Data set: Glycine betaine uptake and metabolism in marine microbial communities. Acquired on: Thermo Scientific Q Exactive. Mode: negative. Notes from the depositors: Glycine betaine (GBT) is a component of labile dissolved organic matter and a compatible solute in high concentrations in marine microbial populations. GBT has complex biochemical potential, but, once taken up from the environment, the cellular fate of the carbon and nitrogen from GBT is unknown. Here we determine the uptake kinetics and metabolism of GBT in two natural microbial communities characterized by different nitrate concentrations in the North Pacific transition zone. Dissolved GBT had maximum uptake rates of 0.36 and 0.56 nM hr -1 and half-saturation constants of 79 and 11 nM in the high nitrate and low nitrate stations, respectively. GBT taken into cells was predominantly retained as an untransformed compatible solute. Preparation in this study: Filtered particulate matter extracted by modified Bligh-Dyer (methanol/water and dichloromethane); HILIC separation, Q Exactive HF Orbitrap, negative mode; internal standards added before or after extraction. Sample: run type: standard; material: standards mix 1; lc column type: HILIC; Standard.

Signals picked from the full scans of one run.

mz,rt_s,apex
167.057,449,9.4e4
154.086,449,8.7e4
237.909,450,2.3e5
227.202,450,1.1e5
116.927,451,6.3e5
60.870,451,6.1e5
114.935,451,3.9e5
74.993,451,2.1e5
92.049,452,1.4e5
239.140,453,1.2e5
141.001,453,8.3e4
91.029,454,8.5e5
82.040,454,8.0e5
145.051,454,7.4e5
92.024,454,7.3e5
148.051,454,5.9e5
163.062,454,4.2e5
122.035,454,3.8e5
150.066,454,3.7e5
124.051,454,2.8e5
149.046,454,2.7e5
175.062,454,2.5e5
134.071,454,1.8e5
190.073,454,1.3e5
105.045,455,4.1e5
121.051,455,4.0e5
171.067,455,3.9e5
130.040,455,3.8e5
118.040,455,3.1e5
258.733,455,1.4e5
178.815,457,1.2e5
116.927,458,6.3e5
146.072,459,1.7e5
260.731,459,1.6e5
125.035,459,1.4e5
176.817,459,1.0e5
346.872,459,3.7e5
227.877,459,2.1e5
259.732,459,1.9e5
311.169,459,1.1e5
